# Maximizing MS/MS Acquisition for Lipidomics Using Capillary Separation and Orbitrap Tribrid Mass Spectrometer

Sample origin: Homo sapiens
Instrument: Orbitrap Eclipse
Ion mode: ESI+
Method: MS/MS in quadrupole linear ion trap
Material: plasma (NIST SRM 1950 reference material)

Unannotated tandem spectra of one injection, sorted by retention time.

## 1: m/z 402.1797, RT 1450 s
{347.1281, 10}, {325.2230, 5}, {314.2191, 21}, {313.1160, 8}, {299.9810, 45}, {299.1451, 9}, {298.7180, 9}, {296.0810, 86}, {295.0020, 16}, {291.1111, 7}, {281.9841, 6}, {240.0850, 57}, {239.0370, 40}, {227.9371, 15}, {227.0500, 9}, {226.0401, 89}, {225.0430, 79}, {222.1190, 50}, {221.0620, 33}, {185.0950, 12}, {171.1790, 35}, {167.9381, 5}, {166.9590, 17}, {150.1010, 11}, {149.0690, 21}, {138.9660, 9}, {129.0740, 17}, {109.1131, 5}, {100.0240, 28}, {99.0470, 100}, {97.1230, 6}, {95.0900, 10}, {91.1001, 15}, {74.0240, 5}, {73.0030, 16}, {56.9431, 8}

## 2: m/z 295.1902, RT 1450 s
{229.0100, 3}, {227.0710, 17}, {224.9771, 100}, {221.1801, 4}, {91.0920, 22}, {73.0680, 20}, {56.9491, 10}

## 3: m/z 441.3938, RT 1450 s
{386.3281, 5}, {382.3580, 6}, {372.7470, 5}, {372.1581, 5}, {353.0280, 11}, {335.2541, 12}, {334.7461, 5}, {285.3360, 12}, {217.0030, 5}, {203.1361, 4}, {202.0890, 5}, {181.0070, 4}, {159.9130, 6}, {159.1670, 6}, {158.8560, 6}, {148.1590, 5}, {147.0991, 10}, {138.9680, 4}, {130.0591, 22}, {129.0250, 49}, {117.0950, 12}, {111.9631, 29}, {110.9680, 100}, {109.0050, 8}, {102.1070, 27}, {101.0480, 72}, {100.0350, 8}, {99.0160, 26}, {86.0630, 4}, {85.0630, 6}, {83.0741, 15}, {81.1151, 6}, {71.0481, 13}, {69.0421, 5}, {58.9490, 14}, {56.9590, 16}

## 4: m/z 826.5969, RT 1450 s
{769.5530, 33}, {645.5450, 100}, {623.5731, 12}, {306.0450, 4}, {185.0450, 5}, {184.0300, 19}, {146.9861, 15}, {86.0540, 11}

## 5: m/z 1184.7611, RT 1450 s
{1166.9810, 4}, {928.6901, 5}, {920.2140, 4}, {900.6390, 5}, {877.5320, 4}, {856.7510, 6}, {804.8670, 6}, {797.4010, 4}, {793.3691, 4}, {728.4780, 4}, {727.8480, 4}, {713.5140, 6}, {712.8760, 4}, {711.6320, 4}, {681.6770, 6}, {649.1551, 4}, {583.2450, 4}, {551.8250, 4}, {550.5020, 8}, {550.1160, 5}, {549.4241, 13}, {534.5860, 7}, {532.8770, 3}, {531.4200, 15}, {530.7110, 7}, {508.5621, 4}, {276.1610, 4}, {267.1920, 12}, {266.1691, 16}, {265.2040, 49}, {264.2230, 100}, {252.3171, 7}, {242.0351, 6}, {196.9091, 5}, {184.0241, 13}, {167.0890, 8}

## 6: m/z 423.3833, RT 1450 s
{405.2821, 9}, {367.0460, 3}, {363.3781, 4}, {353.8551, 4}, {271.2050, 3}, {149.0160, 4}, {147.0381, 6}, {133.0331, 5}, {129.0110, 41}, {127.1340, 4}, {121.0590, 5}, {113.0550, 3}, {111.0841, 100}, {109.1210, 9}, {101.0561, 85}, {95.1020, 5}, {85.0780, 12}, {83.0060, 20}, {81.0041, 7}, {71.0690, 12}, {68.9370, 8}, {56.9810, 10}, {54.9221, 22}

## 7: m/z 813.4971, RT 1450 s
{754.5740, 23}, {728.5700, 80}, {669.5181, 42}, {630.5570, 15}, {545.5980, 36}, {523.4640, 26}, {186.0250, 4}, {185.1030, 11}, {184.1330, 100}, {147.0210, 26}, {125.0560, 3}

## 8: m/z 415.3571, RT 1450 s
{360.3551, 3}, {345.8000, 3}, {216.1291, 5}, {206.0400, 4}, {192.0010, 5}, {191.0630, 6}, {178.0350, 7}, {177.1470, 5}, {152.0150, 8}, {151.0461, 25}, {136.1121, 3}, {129.1011, 5}, {120.1291, 60}, {119.0581, 100}, {111.0330, 5}, {71.0521, 6}

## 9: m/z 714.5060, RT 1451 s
{696.5190, 3}, {573.5311, 100}, {551.4700, 5}, {185.0651, 7}, {184.0300, 85}, {109.0340, 5}, {95.0560, 9}, {86.0600, 5}, {81.0010, 4}

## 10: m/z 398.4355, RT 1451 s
{371.2381, 9}, {370.8130, 33}, {370.4250, 15}, {356.9680, 16}, {354.9450, 11}, {326.3560, 12}, {298.2190, 6}, {254.1600, 6}, {243.2041, 6}, {216.2400, 8}, {204.1710, 7}, {203.1970, 7}, {189.0610, 10}, {188.1350, 10}, {187.1251, 9}, {175.1951, 13}, {173.0891, 9}, {161.1511, 6}, {149.0641, 8}, {147.0880, 9}, {136.1021, 6}, {134.0461, 11}, {133.0840, 11}, {119.0511, 14}, {113.1220, 6}, {111.0761, 17}, {109.0950, 19}, {99.0940, 14}, {97.0051, 7}, {94.9740, 13}, {85.0700, 40}, {83.0300, 20}, {80.9190, 14}, {71.1001, 37}, {69.0240, 17}, {56.9880, 100}

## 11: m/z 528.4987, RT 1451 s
{510.3511, 12}, {493.4340, 19}, {472.6730, 3}, {472.2751, 8}, {469.3050, 3}, {339.3610, 6}, {311.2450, 5}, {285.2211, 8}, {283.1690, 6}, {257.1740, 5}, {184.0641, 37}, {109.0110, 4}, {104.0900, 37}, {102.1210, 100}, {87.9010, 4}, {86.0741, 4}, {85.0570, 9}

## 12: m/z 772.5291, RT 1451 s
{534.1901, 3}, {490.0351, 17}, {385.2881, 3}, {268.2940, 10}, {186.0320, 11}, {185.0271, 29}, {184.0591, 100}, {86.0620, 5}, {83.0721, 3}

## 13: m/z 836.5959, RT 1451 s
{187.1680, 5}, {186.1091, 29}, {185.0170, 34}, {184.0421, 100}, {86.0561, 6}

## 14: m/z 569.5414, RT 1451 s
{513.4111, 100}, {457.3760, 100}, {401.2831, 12}, {369.3600, 16}, {368.3911, 6}, {271.2621, 24}, {184.9060, 4}, {184.0820, 11}, {163.1201, 4}, {149.0710, 6}, {137.0970, 5}, {135.0450, 14}, {125.1081, 4}, {123.0870, 15}, {112.0550, 3}, {110.1211, 3}, {109.1360, 17}, {106.9860, 4}, {99.0230, 5}, {97.0660, 11}, {95.1241, 33}, {92.9500, 4}, {85.0930, 21}, {83.1080, 17}, {82.0901, 4}, {71.0740, 21}, {66.9971, 9}

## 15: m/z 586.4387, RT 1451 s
{533.0291, 4}, {532.3911, 76}, {531.4080, 22}, {476.3800, 100}, {475.4000, 54}, {474.3751, 5}, {420.2730, 9}, {419.2640, 10}

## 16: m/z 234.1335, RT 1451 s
{217.1060, 100}, {216.0580, 5}, {206.0650, 7}, {199.0800, 10}, {192.0590, 3}, {172.9760, 83}, {155.1010, 73}, {152.9851, 3}, {147.0391, 8}, {129.0171, 13}, {126.9210, 3}, {123.1130, 3}, {111.0610, 54}, {107.0530, 4}, {102.0121, 3}, {101.0030, 15}, {98.8570, 4}, {93.1230, 4}, {89.0090, 13}, {84.9230, 4}, {83.0160, 18}, {81.0311, 4}, {70.9430, 4}, {56.9370, 8}, {54.9940, 12}, {44.9911, 27}

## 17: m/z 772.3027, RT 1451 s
{728.3691, 3}, {534.0220, 8}, {490.0100, 19}, {294.2740, 3}, {268.2440, 11}, {186.0420, 11}, {185.0130, 28}, {184.0491, 100}, {97.1180, 4}, {86.1001, 4}, {83.0980, 4}, {69.0480, 3}

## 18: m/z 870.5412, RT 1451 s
{870.5390, 25}, {812.1690, 9}, {811.5211, 100}, {811.1660, 3}, {771.6271, 4}, {687.4820, 75}, {671.3410, 4}, {649.2610, 4}, {587.7190, 3}, {585.6000, 3}, {552.1600, 3}, {532.4710, 5}, {523.6330, 3}, {499.4971, 4}, {495.4820, 4}, {492.1561, 4}, {485.1350, 3}, {474.3910, 3}, {471.0781, 5}, {445.2400, 5}, {373.1830, 4}, {361.3741, 6}, {343.2700, 3}, {314.1630, 6}, {278.9311, 4}, {264.2240, 28}, {252.1711, 5}, {236.1730, 4}, {184.1520, 49}, {162.8600, 47}, {148.9060, 4}, {96.1200, 3}, {95.1010, 9}, {86.0931, 48}, {85.0190, 5}, {81.0971, 6}

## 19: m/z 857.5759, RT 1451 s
{799.1000, 4}, {798.5840, 33}, {798.1801, 3}, {797.6321, 9}, {675.2291, 5}, {674.5781, 100}, {674.2020, 6}, {673.5920, 29}, {672.5690, 20}, {652.5521, 12}, {651.4940, 7}, {376.7531, 3}, {185.1130, 5}, {184.0560, 51}, {146.8871, 20}, {96.0150, 3}, {87.0910, 7}, {86.0661, 19}

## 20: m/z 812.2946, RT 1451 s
{754.5411, 22}, {728.5680, 100}, {669.6040, 61}, {630.5160, 18}, {545.5110, 42}, {528.2110, 3}, {523.4590, 20}, {500.3031, 4}, {186.1651, 3}, {185.0460, 12}, {184.1090, 71}, {146.9730, 36}, {86.0820, 14}

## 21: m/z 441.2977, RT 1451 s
{385.1810, 3}, {381.3270, 9}, {352.3671, 9}, {352.0090, 14}, {341.1880, 4}, {265.2210, 4}, {181.1560, 5}, {159.0300, 11}, {147.0020, 15}, {129.0891, 71}, {123.0450, 4}, {121.0940, 3}, {111.0770, 100}, {101.0731, 70}, {99.0831, 65}, {95.0621, 5}, {85.0491, 7}, {82.9970, 13}, {80.9890, 3}, {71.0480, 9}, {69.0500, 3}, {56.9950, 9}, {54.9200, 8}

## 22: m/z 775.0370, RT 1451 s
{714.9800, 65}, {605.0210, 17}, {590.8490, 14}, {577.9910, 24}, {557.3781, 16}, {541.7830, 58}, {514.2100, 17}, {513.8450, 25}, {509.9840, 100}, {508.8560, 13}, {482.7930, 16}, {467.8351, 47}, {466.8411, 12}, {440.7020, 12}, {439.7220, 10}, {426.1900, 18}, {425.6600, 27}, {424.9411, 14}, {398.8430, 12}, {383.9330, 19}, {383.1770, 11}, {382.7100, 12}, {374.0691, 13}, {315.2141, 21}, {302.3130, 11}, {295.1250, 14}, {253.2150, 16}, {239.9200, 11}, {239.1281, 13}, {226.1011, 11}, {224.8751, 14}, {184.0840, 53}, {167.9791, 10}, {109.1491, 16}, {95.0990, 15}, {83.1190, 18}

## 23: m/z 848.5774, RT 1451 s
{789.5560, 31}, {666.1800, 6}, {665.5751, 100}, {571.6000, 21}, {570.6210, 5}, {489.2550, 11}, {184.1090, 28}, {146.9091, 13}, {86.0760, 11}

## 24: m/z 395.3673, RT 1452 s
{377.4480, 23}, {297.3000, 31}, {283.1471, 28}, {273.2950, 18}, {257.1230, 23}, {255.1820, 43}, {227.2120, 19}, {215.1400, 21}, {201.2031, 27}, {191.1500, 19}, {188.9620, 18}, {177.0730, 20}, {175.1570, 35}, {173.1091, 50}, {163.0710, 30}, {160.9841, 73}, {159.1040, 69}, {151.0750, 22}, {149.0461, 59}, {147.1650, 100}, {145.0031, 24}, {137.1201, 22}, {135.1300, 37}, {133.1720, 30}, {123.0640, 40}, {121.1110, 45}, {119.1421, 20}, {111.1370, 34}, {107.1131, 22}, {95.0581, 60}, {83.0980, 64}, {81.1021, 68}, {71.0470, 32}, {69.0350, 67}, {56.9840, 53}, {54.9190, 21}

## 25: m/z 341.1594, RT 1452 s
{324.9760, 37}, {323.1550, 6}, {285.1721, 4}, {269.1990, 4}, {177.2280, 4}, {123.0640, 3}, {109.0910, 7}, {99.1100, 100}, {97.1160, 5}, {91.0741, 94}, {85.0940, 8}, {83.0760, 4}, {81.0061, 10}, {75.0150, 4}, {73.0500, 91}, {71.0800, 13}, {56.9530, 23}, {54.9370, 19}

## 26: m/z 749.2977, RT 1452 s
{732.3100, 27}, {608.4000, 6}, {566.5121, 8}, {272.2100, 100}, {185.0530, 3}, {184.1200, 29}

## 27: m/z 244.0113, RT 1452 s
{226.0730, 9}, {215.9970, 11}, {198.0440, 5}, {188.0440, 8}, {169.9570, 3}, {159.8371, 18}, {158.0500, 5}, {129.9880, 4}, {112.0330, 4}, {85.1161, 3}, {82.9810, 100}, {73.0090, 22}, {56.9840, 4}, {54.9660, 74}

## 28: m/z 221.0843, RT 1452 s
{208.9980, 7}, {181.0691, 4}, {177.1181, 7}, {149.0571, 100}, {139.0850, 4}, {121.0920, 5}, {107.0400, 4}, {95.0360, 3}, {93.0130, 9}, {91.0080, 17}, {81.0350, 3}, {75.0200, 7}, {72.9921, 19}, {68.9750, 3}, {56.9750, 5}

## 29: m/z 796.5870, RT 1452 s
{739.6140, 4}, {615.6000, 11}, {185.9790, 4}, {185.0800, 9}, {184.1000, 100}, {146.9300, 4}, {86.0011, 5}

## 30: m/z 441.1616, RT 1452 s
{423.3690, 4}, {405.3191, 3}, {385.4290, 5}, {381.3030, 15}, {356.7631, 4}, {352.1080, 47}, {315.3040, 4}, {314.9491, 7}, {265.2591, 4}, {181.0860, 10}, {158.9780, 14}, {147.0171, 14}, {135.0520, 5}, {129.1060, 69}, {123.1230, 6}, {121.0090, 6}, {111.0920, 100}, {101.0620, 65}, {99.0001, 95}, {97.0611, 7}, {94.9720, 5}, {85.1170, 6}, {83.0840, 17}, {81.0910, 7}, {70.9770, 7}, {69.0020, 5}, {57.0380, 9}, {54.9970, 10}

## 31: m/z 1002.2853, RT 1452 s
{432.0200, 12}, {431.0370, 25}, {375.0220, 9}, {373.2170, 8}, {372.0781, 10}, {362.9620, 11}, {362.1131, 10}, {361.7791, 9}, {361.0740, 55}, {360.1440, 38}, {359.3531, 14}, {358.9810, 37}, {358.0860, 26}, {357.1421, 100}, {356.8000, 11}, {356.0821, 52}, {355.0300, 71}, {342.9890, 9}, {342.1820, 8}, {340.9321, 8}, {300.9550, 18}, {300.2101, 19}, {299.7860, 11}, {298.9710, 45}, {286.9780, 37}, {286.0300, 25}, {285.7020, 11}, {285.1300, 45}, {227.0540, 11}, {225.9880, 11}, {225.0671, 21}, {223.1500, 10}, {222.8190, 8}, {167.2110, 9}, {148.9911, 12}, {90.9660, 8}

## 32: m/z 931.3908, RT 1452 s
{921.4330, 12}, {899.8530, 9}, {855.8790, 10}, {813.5950, 15}, {771.8550, 10}, {755.4781, 16}, {729.7311, 19}, {699.7100, 11}, {672.3080, 14}, {671.5430, 11}, {654.5750, 100}, {652.4140, 11}, {639.5790, 12}, {612.9040, 16}, {575.3970, 10}, {517.7490, 15}, {514.2991, 15}, {505.4081, 14}, {504.7140, 11}, {504.2690, 9}, {497.2400, 17}, {457.8590, 13}, {445.3501, 16}, {413.1880, 11}, {391.9840, 12}, {381.9790, 10}, {340.2030, 10}, {339.2770, 10}, {307.0950, 20}, {305.8430, 44}, {303.0981, 11}, {185.1411, 9}, {142.1550, 33}, {105.0200, 15}, {104.0710, 18}, {85.9620, 14}

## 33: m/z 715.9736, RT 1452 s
{605.9310, 20}, {591.8190, 9}, {578.9230, 32}, {564.8930, 9}, {563.8531, 12}, {543.1110, 14}, {542.7440, 5}, {541.9210, 5}, {536.8470, 5}, {515.9420, 4}, {515.5430, 6}, {514.7261, 16}, {510.9320, 38}, {510.5581, 7}, {509.8600, 3}, {496.0740, 4}, {495.5010, 3}, {493.6610, 4}, {483.8611, 13}, {483.4510, 3}, {472.7831, 5}, {468.8330, 33}, {467.8480, 6}, {441.8240, 16}, {440.9001, 6}, {430.6980, 5}, {426.7881, 52}, {426.2290, 4}, {425.7941, 9}, {400.8560, 7}, {399.7900, 18}, {398.7160, 10}, {384.9490, 16}, {357.0220, 4}, {356.7060, 6}, {184.0621, 100}

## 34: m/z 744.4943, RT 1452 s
{622.5410, 7}, {383.2770, 13}, {186.0150, 7}, {185.1030, 25}, {184.0060, 100}, {146.9900, 3}, {86.0790, 4}

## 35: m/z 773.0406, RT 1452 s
{756.4390, 7}, {737.1071, 6}, {729.3970, 27}, {633.0780, 10}, {575.9690, 7}, {540.0781, 7}, {535.3410, 7}, {534.9330, 11}, {534.1060, 9}, {533.7650, 7}, {523.8260, 6}, {511.7000, 7}, {507.8680, 7}, {490.9801, 41}, {490.5030, 22}, {489.9760, 48}, {314.3271, 15}, {300.0171, 6}, {299.0330, 16}, {295.2320, 14}, {269.2701, 48}, {268.2470, 22}, {238.9880, 10}, {225.0440, 13}, {221.0451, 20}, {186.0090, 14}, {185.0350, 21}, {184.0780, 100}, {148.8950, 8}, {111.0960, 13}, {97.1350, 19}, {86.0380, 8}, {83.0710, 19}, {73.9620, 9}, {71.0630, 7}, {69.0510, 18}

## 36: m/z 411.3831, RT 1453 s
{393.1521, 22}, {376.2900, 25}, {375.3600, 13}, {369.1111, 21}, {355.8160, 40}, {355.1780, 23}, {337.2201, 16}, {327.1241, 51}, {299.2240, 15}, {273.0451, 15}, {257.2151, 10}, {253.2240, 11}, {243.0740, 13}, {231.0070, 8}, {215.1021, 8}, {203.0131, 10}, {201.1401, 10}, {187.1070, 14}, {175.1011, 34}, {155.0961, 8}, {149.0150, 12}, {133.0370, 10}, {130.9960, 18}, {123.0340, 21}, {121.0510, 11}, {113.0800, 62}, {111.0221, 14}, {99.0430, 10}, {97.0801, 21}, {95.0030, 60}, {85.0480, 86}, {81.0370, 28}, {73.9900, 29}, {69.0481, 22}, {66.9930, 100}, {56.9781, 54}

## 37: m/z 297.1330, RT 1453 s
{283.0760, 23}, {281.0530, 13}, {279.1580, 11}, {241.0930, 6}, {237.1880, 7}, {229.0271, 20}, {226.9960, 100}, {226.1680, 12}, {225.8061, 10}, {224.9820, 37}, {199.0060, 7}, {177.0751, 6}, {159.0480, 7}, {153.0831, 6}, {148.9640, 6}, {147.0560, 5}, {137.0950, 9}, {135.0710, 11}, {133.0831, 18}, {123.0581, 7}, {121.1031, 11}, {111.0770, 8}, {109.0470, 11}, {97.0720, 13}, {95.0830, 15}, {93.0610, 19}, {92.0340, 7}, {91.0230, 34}, {85.0980, 8}, {83.1151, 18}, {81.0490, 21}, {72.9810, 14}, {70.9901, 15}, {69.0411, 19}, {56.9940, 31}, {54.9621, 25}

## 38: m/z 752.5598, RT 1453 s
{693.5830, 12}, {570.0400, 3}, {569.5120, 18}, {184.9881, 3}, {184.0791, 100}, {146.8700, 5}, {133.0630, 3}, {89.0640, 3}, {86.0070, 10}

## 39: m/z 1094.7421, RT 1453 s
{1078.4871, 3}, {1077.5861, 14}, {856.5460, 4}, {669.3931, 4}, {450.1610, 5}, {324.9380, 3}, {258.0760, 5}, {184.0611, 100}, {146.8570, 6}, {105.0850, 7}, {104.0571, 50}, {86.0700, 17}

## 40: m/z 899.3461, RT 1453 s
{881.8781, 21}, {853.2850, 17}, {831.4850, 22}, {815.1900, 11}, {772.2150, 13}, {761.0830, 12}, {755.4160, 12}, {716.0030, 13}, {648.3120, 12}, {631.5170, 10}, {629.8961, 12}, {597.2040, 26}, {563.9250, 13}, {550.2470, 15}, {545.5700, 10}, {533.9810, 14}, {491.4990, 18}, {469.0860, 17}, {462.0101, 10}, {425.3011, 14}, {409.2391, 11}, {399.8060, 12}, {399.1830, 17}, {386.9621, 11}, {341.3000, 10}, {281.1030, 16}, {262.0361, 12}, {255.0060, 10}, {212.9571, 11}, {205.0230, 11}, {184.0371, 30}, {146.9961, 11}, {137.0120, 100}, {116.9790, 11}, {104.9041, 12}, {89.0220, 16}
